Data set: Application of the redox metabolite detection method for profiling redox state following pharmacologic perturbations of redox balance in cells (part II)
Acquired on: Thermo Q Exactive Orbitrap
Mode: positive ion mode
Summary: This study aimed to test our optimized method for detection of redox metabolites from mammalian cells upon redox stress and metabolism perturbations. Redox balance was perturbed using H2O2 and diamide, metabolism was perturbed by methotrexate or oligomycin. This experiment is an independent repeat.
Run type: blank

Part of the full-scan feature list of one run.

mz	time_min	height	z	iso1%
74.080	0.09	2.3e5	-	-
74.090	0.14	1.0e5	-	-
490.280	0.21	7.1e4	-	-
478.388	0.21	5.5e4	-	-
758.218	0.24	4.5e4	-	-
280.162	0.26	5.0e4	-	-
352.320	0.29	5.1e4	-	-
427.280	0.29	5.1e4	-	-
195.088	0.29	4.7e4	-	-
74.096	0.34	7.9e7	-	-
411.178	0.34	5.0e4	-	-
206.066	0.34	4.8e4	-	-
128.953	0.36	1.1e6	-	-
75.093	0.36	3.7e5	-	-
179.063	0.36	5.8e4	-	-
684.574	0.36	5.3e4	-	-
304.299	0.36	5.1e4	-	-
177.054	0.39	4.8e4	-	-
306.300	0.39	4.3e4	-	-
139.123	0.41	1.2e6	-	-
213.159	0.41	5.1e4	-	-
144.174	0.41	4.6e4	-	-
74.096	0.44	8.2e7	-	-
577.412	0.44	4.4e4	-	-
399.393	0.44	4.3e4	-	-
74.096	0.49	7.4e7	-	-
177.148	0.51	5.3e4	-	-
136.112	0.51	4.6e4	-	-
464.143	0.51	4.5e4	-	-
194.154	0.51	4.4e4	-	-
612.180	0.51	4.2e4	-	-
144.982	0.54	3.6e5	-	-
256.058	0.54	4.9e4	-	-
177.044	0.54	4.7e4	-	-
467.204	0.54	4.6e4	-	-
202.921	0.54	4.5e4	-	-
128.953	0.56	1.2e6	-	-
252.025	0.56	5.5e4	-	-
253.923	0.56	4.7e4	-	-
280.104	0.56	4.4e4	-	-
168.946	0.59	1.2e5	-	-
178.035	0.59	4.3e4	-	-
74.096	0.61	6.4e7	-	-
235.180	0.61	5.3e4	-	-
270.315	0.61	4.2e4	-	-
516.389	0.61	4.2e4	-	-
250.891	0.64	6.5e4	-	-
708.484	0.64	4.7e4	-	-
74.096	0.66	6.6e7	-	-
234.917	0.66	2.2e5	-	-
340.881	0.66	7.8e4	-	-
186.912	0.66	5.6e4	-	-
149.013	0.69	6.2e4	-	-
304.174	0.69	4.5e4	-	-
74.113	0.71	1.8e5	-	-
74.080	0.71	8.3e4	-	-
113.107	0.74	8.1e5	-	-
172.180	0.76	4.5e4	-	-
236.072	0.76	4.3e4	-	-
416.372	0.81	4.5e4	-	-
153.127	0.84	4.2e4	-	-
74.103	0.86	1.4e5	-	-
74.166	0.86	4.4e4	-	-
193.158	0.91	5.4e4	-	-
82.014	0.91	5.2e4	-	-
91.054	0.91	4.6e4	-	-
136.112	0.91	4.2e4	-	-
210.181	0.94	2.1e5	-	-
107.967	0.94	6.9e4	-	-
577.412	0.94	4.9e4	-	-
489.303	0.94	4.5e4	-	-
256.263	0.94	4.2e4	-	-
74.096	0.96	6.1e7	-	-
215.157	0.96	4.6e4	-	-
178.986	0.96	4.4e4	-	-
492.453	0.99	4.6e4	-	-
247.884	1.01	6.6e4	-	-
183.101	1.01	4.9e4	-	-
162.907	1.05	1.6e5	-	-
411.178	1.05	5.8e4	-	-
284.813	1.05	5.3e4	-	-
184.889	1.09	2.2e5	-	-
74.104	1.09	6.7e4	-	-
269.866	1.09	5.9e4	-	-
373.994	1.09	5.7e4	-	-
74.096	1.12	5.3e7	-	-
340.283	1.12	4.8e4	-	-
429.320	1.12	4.5e4	-	-
74.113	1.16	1.6e5	-	-
577.412	1.16	4.6e4	-	-
214.253	1.16	4.6e4	-	-
300.264	1.16	4.4e4	-	-
224.881	1.19	1.3e5	-	-
290.268	1.19	4.8e4	-	-
388.253	1.19	4.3e4	-	-
74.096	1.23	5.4e7	1	0
160.133	1.23	4.7e4	-	-
357.282	1.23	4.2e4	-	-
161.107	1.27	4.6e4	-	-
139.123	1.30	8.9e5	-	-
74.079	1.30	1.5e5	-	-
459.361	1.30	5.3e4	-	-
422.383	1.30	4.9e4	-	-
146.154	1.30	4.6e4	-	-
113.107	1.34	7.1e5	-	-
75.102	1.34	7.5e4	-	-
397.165	1.34	4.5e4	-	-
262.143	1.34	4.2e4	-	-
240.083	1.38	5.7e4	-	-
155.118	1.38	5.2e4	-	-
360.310	1.38	4.6e4	-	-
139.112	1.38	4.5e4	-	-
74.104	1.38	4.3e4	-	-
74.094	1.41	2.9e5	-	-
183.162	1.41	6.4e4	-	-
168.138	1.41	5.9e4	-	-
142.086	1.41	4.9e4	-	-
98.096	1.41	4.8e4	-	-
143.039	1.45	5.0e4	-	-
426.209	1.45	4.6e4	-	-
473.376	1.45	4.3e4	-	-
365.206	1.45	4.3e4	-	-
74.096	1.49	4.9e7	-	-
237.196	1.49	7.0e5	-	-
215.076	1.49	4.7e4	-	-
128.953	1.59	1.0e6	-	-
150.128	1.59	5.0e4	-	-
74.093	1.63	1.5e5	-	-
252.025	1.63	6.7e4	-	-
290.852	1.63	5.4e4	-	-
612.181	1.63	4.8e4	-	-
213.159	1.63	4.4e4	-	-
74.096	1.67	4.4e7	-	-
371.100	1.67	2.9e5	1	24
628.193	1.67	1.2e5	-	-
702.211	1.67	1.2e5	-	-
611.183	1.67	6.1e4	-	-
758.219	1.67	5.4e4	-	-
445.119	1.67	5.4e4	-	-
223.063	1.70	1.5e5	-	-
297.082	1.70	1.1e5	-	-
82.014	1.70	5.0e4	-	-
199.217	1.70	4.8e4	-	-
74.096	1.74	3.8e7	-	-
143.106	1.74	4.8e4	-	-
131.118	1.74	4.3e4	-	-
250.891	1.74	4.2e4	-	-
376.059	1.78	5.6e4	-	-
171.099	1.78	4.9e4	-	-
400.305	1.78	4.5e4	-	-
322.294	1.78	4.4e4	-	-
460.418	1.78	4.2e4	-	-
502.373	1.81	5.6e4	-	-
261.242	1.81	5.5e4	-	-
89.060	1.81	5.5e4	-	-
306.299	1.81	5.1e4	-	-
357.282	1.81	4.2e4	-	-
169.086	1.85	1.4e5	-	-
314.232	1.85	1.4e5	-	-
269.174	1.85	6.6e4	-	-
332.279	1.85	5.7e4	-	-
546.399	1.85	4.4e4	-	-
429.278	1.89	6.9e4	-	-
257.152	1.89	5.7e4	-	-
330.263	1.89	4.4e4	-	-
253.179	1.89	4.3e4	-	-
74.096	1.92	4.0e7	-	-
300.216	1.92	5.5e5	-	-
255.158	1.92	2.3e5	-	-
328.247	1.92	2.0e5	-	-
272.185	1.92	1.4e5	-	-
309.226	1.92	5.8e4	-	-
200.164	1.92	5.5e4	-	-
294.227	1.92	4.7e4	-	-
195.138	1.92	4.6e4	-	-
478.388	1.92	4.4e4	-	-
251.185	1.99	1.8e5	-	-
74.079	1.99	1.1e5	-	-
250.188	1.99	4.7e4	-	-
207.174	1.99	4.4e4	-	-
139.123	2.03	1.0e6	-	-
211.180	2.03	2.1e5	-	-
74.094	2.03	2.0e5	-	-
172.181	2.03	8.3e4	-	-
237.169	2.03	7.3e4	-	-
272.258	2.03	6.6e4	-	-
214.180	2.03	5.5e4	-	-
149.060	2.03	5.2e4	-	-
191.127	2.03	5.1e4	-	-
145.141	2.03	5.0e4	-	-
168.138	2.03	4.8e4	-	-
186.149	2.03	4.8e4	-	-
236.221	2.03	4.7e4	-	-
569.418	2.03	4.6e4	-	-
204.087	2.03	4.5e4	-	-
132.065	2.03	4.4e4	-	-
182.190	2.03	4.4e4	-	-
146.154	2.03	4.4e4	-	-
126.055	2.03	4.2e4	-	-
235.080	2.07	6.8e4	-	-
